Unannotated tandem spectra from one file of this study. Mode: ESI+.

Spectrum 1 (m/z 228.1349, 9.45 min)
211.247	100
210.219	47
169.086	20
209.130	11
182.233	8
218.868	7
168.220	6
184.176	4
175.094	3
166.165	2
104.991	1
137.076	1
120.099	1
187.051	1
96.004	1
140.184	1
200.178	1
213.183	1

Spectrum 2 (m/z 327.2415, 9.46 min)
122.121	100
206.202	40
105.115	36
308.214	6
309.204	6
310.289	4
237.151	2
217.090	2
211.186	2
231.169	1
281.307	1
311.286	1
229.178	1
156.190	1
280.093	1
283.259	1
267.234	1
230.214	1

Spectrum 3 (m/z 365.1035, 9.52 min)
347.187	100
203.164	79
305.111	68
348.281	15
306.191	9
185.111	9
346.159	7
274.151	6
204.149	6
275.151	6
317.117	3
329.344	3
335.049	3
245.071	2
337.040	2
202.007	2
246.122	2
276.102	2
217.076	2
234.220	1
249.286	1
248.105	1
252.239	1
226.274	1
232.148	1
322.331	1
250.067	1
297.702	1
320.019	1

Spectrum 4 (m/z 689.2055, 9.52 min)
527.247	100
509.163	75
629.187	54
347.111	35
365.178	28
528.380	17
510.235	15
671.297	15
630.246	14
672.176	7
467.231	5
569.117	5
670.440	4
348.229	4
622.499	3
366.302	3
305.272	2
644.263	2
599.244	2
669.540	2
646.515	1
652.249	1
570.329	1
645.430	1
600.333	1
679.102	1
525.129	1
407.340	1

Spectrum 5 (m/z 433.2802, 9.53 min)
228.181	100
415.232	33
414.256	24
365.166	20
416.240	17
359.314	17
387.103	17
417.201	11
424.083	10
316.293	10
315.284	9
207.168	7
389.303	6
314.223	6
263.232	6
299.178	6
353.180	5
342.228	5
319.313	5
397.329	5
343.143	4
423.133	4
302.209	4
398.241	4
304.257	4
320.216	3
272.194	3
286.156	3
388.214	3
303.339	3
344.229	3
374.416	3
270.259	3
243.286	3
386.422	3
271.248	3

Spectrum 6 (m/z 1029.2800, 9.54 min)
969.261	100
867.269	46
849.273	16
705.281	14
970.371	13
1011.416	11
1010.619	7
909.333	6
687.170	6
807.281	3
543.307	3
850.235	3
868.204	2
704.673	2
706.264	2
645.198	1
984.485	1
939.239	1
940.510	1
1019.455	1
527.020	1
1012.553	1
699.214	1
723.640	1
525.371	1
858.705	1
921.586	1
953.112	1
982.804	1
900.756	1
860.947	1

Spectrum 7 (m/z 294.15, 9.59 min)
276.163	100
275.172	72
203.034	66
206.186	61
196.166	33
277.291	28
247.151	27
248.150	17
220.799	15
249.134	13
233.182	10
234.186	10
122.114	10
265.240	10
257.252	10
204.119	9
251.109	8
167.004	7
250.250	7
138.150	7
236.162	7
175.158	6
264.174	6
176.191	5
181.087	5
263.160	5
235.271	5
156.145	5
205.116	5
237.167	5
285.220	5
166.171	5
222.168	4
189.075	4
178.204	3
259.227	3

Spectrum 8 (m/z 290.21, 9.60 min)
272.190	100
271.239	86
199.084	37
175.137	32
229.136	27
243.264	16
254.204	16
245.191	15
230.143	14
246.150	14
253.240	11
247.210	10
273.205	9
157.155	8
261.292	7
219.165	7
200.147	7
201.155	7
228.222	6
262.190	6
177.214	6
130.153	5
225.177	5
217.224	5
231.079	5
170.089	4
263.257	4
274.205	4
242.192	4
185.149	4
182.191	4
259.280	4
128.137	4
241.178	3
260.158	3
232.000	3

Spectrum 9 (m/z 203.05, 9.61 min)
185.051	100
184.149	46
157.141	39
132.150	35
158.110	28
186.181	21
156.132	19
116.110	15
175.196	13
161.132	9
88.102	9
130.092	8
113.137	7
135.060	6
160.161	5
159.155	5
172.119	5
139.061	5
101.111	4
162.017	4
134.041	3
192.077	3
167.112	3
89.962	3
131.050	3
72.046	3
136.122	3
178.864	2
182.154	2

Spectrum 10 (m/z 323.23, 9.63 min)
304.155	100
305.171	76
306.197	47
232.120	26
278.201	20
277.290	20
262.157	18
263.146	17
234.115	15
279.171	15
175.210	14
264.163	14
190.196	13
287.274	10
258.251	9
195.194	9
307.162	9
249.213	9
260.175	9
194.184	8
208.049	8
276.194	8
233.118	8
230.942	8
265.197	8
251.267	8
286.154	8
220.215	8
166.189	7
292.264	7
185.159	7
193.139	7
261.284	7
209.026	6
210.060	6
217.136	6

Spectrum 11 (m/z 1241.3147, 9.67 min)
835.279	100
836.266	30
691.228	12
429.258	10
1097.268	9
1169.271	6
763.222	6
1098.283	3
1170.412	3
692.277	2
764.297	2
591.202	2
573.199	1
430.371	1
1223.222	1

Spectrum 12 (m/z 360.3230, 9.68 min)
342.222	100
341.149	77
350.872	57
325.268	50
343.263	41
229.120	36
247.238	29
213.163	29
228.157	26
179.157	26
227.078	24
246.194	19
147.138	19
269.274	18
244.213	18
323.346	18
243.240	17
344.263	17
260.256	16
271.231	15
314.961	15
199.200	14
270.215	14
301.323	13
231.128	13
329.844	12
299.234	12
321.887	11
351.902	11
242.229	11
239.214	10
245.259	10
288.176	10
316.203	9
287.036	9
313.106	7

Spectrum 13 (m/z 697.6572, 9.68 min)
527.213	100
678.281	74
679.384	56
680.360	39
653.384	34
565.314	23
687.652	18
528.336	16
582.335	16
639.527	14
652.385	13
534.485	13
660.442	13
688.477	13
429.392	12
568.381	12
621.552	12
564.637	12
681.324	10
354.218	10
543.262	10
622.427	10
468.440	10
444.395	10
535.354	9
636.125	9
607.376	9
311.248	9
569.323	8
667.319	8
445.102	8
654.459	8
549.395	8
567.249	8
606.357	8
583.324	8

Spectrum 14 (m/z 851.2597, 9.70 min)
689.232	100
791.332	96
527.254	70
671.286	60
509.239	56
792.317	34
690.310	32
672.362	19
347.195	16
833.377	16
510.247	13
528.246	12
731.290	10
629.235	9
834.309	8
365.263	8
467.293	7
831.579	5
832.490	4
552.404	4
348.206	3
630.357	3
732.389	2
761.346	2
468.332	2
805.407	1
569.405	1
813.672	1

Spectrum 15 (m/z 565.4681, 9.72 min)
546.256	100
547.295	55
555.278	34
548.402	25
401.887	20
436.307	17
528.162	17
529.053	14
520.540	13
474.266	12
444.304	11
477.396	11
521.361	11
449.365	11
451.334	11
450.478	11
431.430	9
433.461	9
516.487	9
504.185	8
417.184	8
435.393	8
465.253	8
519.799	8
452.417	8
383.215	8
556.249	8
534.374	7
445.392	7
492.298	7
486.667	7
522.377	7
500.435	7
447.732	6
491.180	6
511.323	6

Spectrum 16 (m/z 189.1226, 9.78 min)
172.219	100
129.068	99
112.087	90
153.962	23
171.134	14
130.145	12
142.155	2
173.209	2
143.119	2
170.170	1

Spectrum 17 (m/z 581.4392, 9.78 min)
562.343	100
563.246	96
564.263	34
571.680	32
536.354	29
544.355	19
452.292	17
466.456	17
545.338	17
418.345	17
451.187	15
572.567	14
507.347	13
419.283	12
490.257	11
550.359	11
537.305	11
377.352	11
465.346	11
433.196	10
520.297	10
467.290	10
460.301	9
500.376	9
468.236	9
453.129	9
450.176	9
535.387	8
519.210	8
508.377	8
499.251	8
568.762	8
461.326	8
483.257	8
491.112	8
553.413	8

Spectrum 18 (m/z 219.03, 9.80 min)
201.167	100
200.140	77
175.185	41
173.127	34
202.174	14
151.112	13
174.207	9
155.164	8
72.092	7
182.116	7
176.176	6
122.115	6
130.133	6
172.163	5
183.214	5
211.100	4
189.209	3
197.898	3
191.011	3
160.175	2
115.116	2
145.176	2
146.095	2
112.083	2
124.165	2
196.823	2
132.915	2
150.175	2
135.980	1
190.057	1
98.089	1

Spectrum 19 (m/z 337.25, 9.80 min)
319.184	100
318.166	40
206.259	35
320.207	34
257.188	25
277.152	20
276.239	17
175.208	16
204.155	16
301.285	13
292.258	12
293.166	11
247.175	11
246.204	11
278.337	10
217.272	10
321.271	8
171.165	7
216.169	6
209.187	6
306.329	6
237.289	6
208.110	6
290.338	6
234.214	5
260.249	5
275.257	5
294.139	5
291.305	5
308.246	5
329.339	5
264.084	4
158.177	4
302.350	4
166.178	4
223.238	4

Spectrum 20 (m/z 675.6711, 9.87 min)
656.333	100
657.431	89
631.361	43
658.381	24
630.241	20
639.382	19
665.578	17
467.312	16
612.362	16
533.704	15
512.293	14
557.406	14
561.328	13
602.151	13
632.401	13
547.270	12
559.369	12
560.238	12
546.344	12
638.335	11
555.391	11
621.476	11
659.306	9
513.267	9
407.098	9
562.346	9
471.342	9
585.391	9
545.531	9
614.458	8
527.248	8
617.532	8
543.318	8
542.217	8
584.319	8
526.425	7

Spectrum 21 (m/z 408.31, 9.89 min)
390.174	100
389.210	44
362.398	38
266.179	35
391.324	33
372.242	25
228.198	19
399.476	19
221.219	18
354.268	17
324.231	17
317.967	17
371.229	15
294.196	11
295.157	11
310.358	11
319.276	10
249.210	10
278.219	9
347.306	9
261.227	8
293.159	8
277.227	8
336.209	8
351.841	7
364.308	7
308.283	7
400.363	7
363.377	6
220.207	6
227.189	6
392.143	5
373.285	5
320.209	5
248.309	5
287.181	5

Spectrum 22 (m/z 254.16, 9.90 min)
195.112	100
194.136	69
237.126	40
236.142	15
235.195	6
166.199	3
207.262	3
212.252	3
209.161	3
165.190	2
238.201	2
208.196	2
225.261	2
211.117	1
180.154	1
210.086	1

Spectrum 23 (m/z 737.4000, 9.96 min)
719.392	100
720.453	62
718.397	51
693.385	30
622.478	25
621.389	23
576.199	21
678.422	17
702.263	17
609.550	16
575.250	15
638.940	14
721.389	14
727.867	14
629.353	13
649.119	13
706.372	13
625.538	12
605.409	12
633.542	12
527.602	11
664.536	11
526.836	11
623.597	10
610.342	10
571.188	10
591.334	10
603.435	10
607.100	9
647.116	9
709.944	9
483.515	9
608.401	9
512.669	9
676.475	9
454.390	9

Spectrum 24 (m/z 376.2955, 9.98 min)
360.201	100
359.215	88
361.215	56
216.154	29
289.162	17
334.282	17
333.344	16
342.330	16
262.155	15
362.395	14
341.339	14
343.424	13
230.039	13
330.998	12
246.117	12
318.367	12
263.192	12
288.125	12
304.229	11
213.112	11
332.344	11
265.273	11
320.942	10
345.242	10
287.172	10
231.211	10
315.177	9
217.236	9
249.101	9
328.305	9
229.280	9
261.059	8
207.196	8
266.221	8
280.343	8
235.283	8

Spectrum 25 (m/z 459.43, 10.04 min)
440.284	100
435.959	85
441.240	81
450.382	56
436.850	35
442.313	34
399.298	24
345.331	22
309.696	18
297.206	14
296.263	13
414.281	13
398.382	12
360.272	12
427.276	12
422.407	12
284.206	11
327.203	11
423.340	11
415.332	11
285.336	11
428.208	11
312.240	10
343.313	10
328.273	10
369.306	9
257.253	9
342.218	9
413.363	9
317.285	8
397.219	8
330.240	8
246.221	8
429.216	8
258.184	7
323.262	7

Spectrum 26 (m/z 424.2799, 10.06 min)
237.146	100
405.301	80
406.340	64
266.214	38
407.316	28
265.149	25
365.156	23
310.331	19
415.106	19
366.660	14
334.094	14
387.136	13
244.261	13
388.199	12
378.279	11
277.220	10
295.261	10
414.322	9
339.183	9
262.261	8
415.936	8
380.400	8
326.292	7
293.194	7
309.286	7
304.123	7
305.298	7
308.263	7
364.155	6
363.232	6
340.203	6
303.025	6
408.374	6
324.199	6
343.789	5
381.255	5

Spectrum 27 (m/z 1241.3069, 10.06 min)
835.303	100
836.285	54
837.234	16
429.203	12
691.224	11
1097.327	6
1098.332	5
763.235	5
1169.288	5
692.280	4
430.319	3
1170.297	3
764.300	3
838.274	3
1171.380	2
1099.364	2
591.253	1
1224.345	1
693.378	1
1223.330	1
817.247	1

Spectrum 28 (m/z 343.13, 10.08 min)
325.170	100
213.103	44
269.100	38
326.210	23
324.168	14
241.281	7
173.213	7
163.162	6
284.194	6
228.242	5
229.191	5
295.237	5
270.236	5
298.170	4
254.164	4
227.146	4
297.238	4
214.169	4
211.193	4
283.244	4
272.263	3
296.289	3
253.222	3
223.105	3
327.249	3
267.306	2
196.178	2
233.005	2
245.135	2
301.337	2
306.114	2
299.317	2
244.251	2
307.215	2
197.167	2
156.188	2

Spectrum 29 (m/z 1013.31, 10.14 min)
953.342	100
851.276	77
689.241	55
833.283	39
671.275	36
509.250	27
527.226	19
954.386	18
852.395	13
995.362	9
893.342	9
791.310	8
347.200	7
834.371	7
629.218	6
690.265	5
672.367	4
510.344	3
467.239	3
528.225	2
923.432	2
365.183	2
894.349	2
996.479	2
994.501	1
792.293	1
993.611	1
731.275	1

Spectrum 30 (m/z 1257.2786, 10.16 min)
851.159	100
835.357	92
853.279	72
1239.328	60
1240.394	50
1096.369	47
1097.448	47
1241.589	46
852.253	36
1159.501	35
1158.289	33
1115.316	29
836.428	26
691.256	24
591.297	20
854.268	17
1215.619	17
1201.322	17
1188.462	16
1025.387	15
1243.179	14
1160.430	14
910.074	14
1141.617	13
1217.209	13
1137.318	13
974.179	12
1157.165	12
1213.439	11
869.583	11
915.083	11
729.320	11
637.838	11
1231.752	11
487.418	10
981.096	10

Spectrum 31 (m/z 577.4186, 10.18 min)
558.317	100
559.390	76
567.626	31
560.325	31
396.245	26
568.642	25
540.282	23
447.325	18
541.411	17
532.337	16
414.316	15
448.333	14
415.282	13
512.052	12
235.115	12
522.129	12
516.312	12
234.061	12
460.211	11
533.301	11
446.370	11
321.365	11
461.231	10
462.407	10
534.267	10
430.282	10
513.228	9
523.349	9
464.451	9
445.234	9
531.419	9
486.395	8
561.354	8
487.247	8
544.992	8
489.446	8

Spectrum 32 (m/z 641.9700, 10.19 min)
623.361	100
624.289	86
622.512	60
527.242	25
631.684	25
632.508	24
597.349	24
467.240	22
598.475	19
529.219	18
625.340	16
468.197	14
510.439	13
512.283	13
479.220	12
596.325	12
526.359	12
528.242	12
605.405	12
453.105	12
552.280	12
495.221	11
524.897	11
493.240	11
521.188	11
480.225	11
509.601	10
579.473	10
580.356	10
618.800	9
543.451	9
478.285	8
513.342	8
299.161	8
567.371	8
578.385	8

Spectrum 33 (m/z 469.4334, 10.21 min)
451.316	100
450.347	81
459.687	47
452.260	31
460.514	25
379.258	19
308.258	18
425.260	17
424.254	17
306.274	16
229.242	15
256.242	14
336.153	14
355.394	12
322.256	12
340.268	12
338.199	11
339.204	11
290.354	10
378.140	10
350.270	10
394.189	10
307.248	10
354.359	9
397.303	9
370.174	9
433.257	9
348.188	8
369.234	8
409.285	8
381.342	8
337.215	8
423.211	8
407.288	8
351.204	8
353.339	8

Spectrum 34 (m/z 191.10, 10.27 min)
173.142	100
130.125	63
113.039	58
129.151	25
112.028	24
172.165	21
155.060	19
174.108	17
144.186	11
131.104	10
123.016	6
114.011	4
147.169	4
149.939	4
154.063	3
156.174	3
127.135	2
74.095	1
182.788	1

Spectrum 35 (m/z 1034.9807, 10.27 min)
627.447	100
1015.400	90
1016.492	82
1017.474	47
626.310	41
998.426	36
701.178	26
962.157	24
628.187	23
989.680	23
831.484	22
465.410	21
926.333	20
1003.296	19
913.778	19
986.546	18
791.613	18
885.655	18
946.170	17
853.794	16
871.356	15
990.571	15
1011.114	15
974.418	15
768.101	15
830.599	14
873.097	14
607.414	14
507.070	13
1005.422	13
960.570	13
773.578	12
904.367	11
919.652	11
953.882	11
658.236	11

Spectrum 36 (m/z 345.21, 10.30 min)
327.206	100
326.202	94
328.188	37
264.100	35
213.175	32
336.051	27
255.261	26
214.177	24
228.224	21
175.227	17
335.172	16
270.122	15
233.109	15
215.132	14
336.935	12
227.100	12
299.199	11
264.790	11
122.085	11
271.164	11
284.283	10
247.273	10
269.144	10
285.210	10
118.153	10
246.269	10
309.232	10
301.253	9
310.245	9
308.080	8
183.188	8
140.165	8
300.222	8
241.287	8
197.249	8
298.218	8

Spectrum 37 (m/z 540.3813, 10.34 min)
522.291	100
521.244	97
523.271	45
531.620	37
530.814	27
529.992	25
450.251	23
378.311	20
406.225	19
495.340	18
479.129	18
425.283	17
426.366	16
424.396	15
480.232	15
408.219	15
496.299	14
393.325	13
409.189	13
411.259	12
412.323	12
392.177	12
196.852	12
503.292	11
449.162	11
494.337	11
504.325	10
497.215	10
377.281	10
427.276	10
365.197	10
380.176	9
475.457	9
420.242	9
440.337	9
467.104	9

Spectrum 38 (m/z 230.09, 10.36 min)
116.042	100
212.132	25
184.122	15
213.153	14
211.062	12
183.162	10
114.100	9
166.194	6
186.186	3
185.114	3
221.944	2
182.171	2
188.084	2
201.163	2
169.196	1
189.132	1
195.179	1
111.904	1
155.162	1

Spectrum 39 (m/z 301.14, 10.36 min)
283.112	100
282.210	30
284.164	27
256.213	11
255.234	10
186.001	10
205.236	8
211.153	8
291.924	7
171.187	7
273.252	6
227.156	6
291.145	6
254.259	5
212.224	5
122.090	4
266.204	4
187.049	4
182.120	4
245.177	4
240.200	4
203.247	4
188.155	3
241.210	3
204.181	3
264.261	3
238.223	3
257.321	3
229.132	3
258.293	2
228.156	2
226.133	2
285.171	2
147.033	2
271.150	2
199.212	2

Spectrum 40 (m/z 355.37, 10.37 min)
336.240	100
264.113	39
338.260	38
337.225	31
310.242	25
192.121	23
283.236	21
265.164	19
266.238	14
292.339	13
294.327	11
345.354	11
273.315	10
227.138	10
241.267	10
298.233	9
226.249	9
308.326	8
239.153	8
297.335	7
194.178	7
309.337	7
284.269	7
253.246	7
312.314	7
339.347	7
257.324	7
243.301	7
296.347	6
156.187	6
267.090	6
295.160	6
311.269	6
223.233	6
225.138	5
240.146	5

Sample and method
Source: Bacillus
MS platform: LTQ FT
Preparation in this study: Bacterial colonies on agar sampled directly by nanospray desorption electrospray ionisation (nanoDESI) MS/MS on an LTQ FT instrument.
Sample: method: nanoDESI LTQ FT; material: bacterial colony
Project: MS/MS networking guided analysis of molecule and gene cluster families - Figure 1
Repository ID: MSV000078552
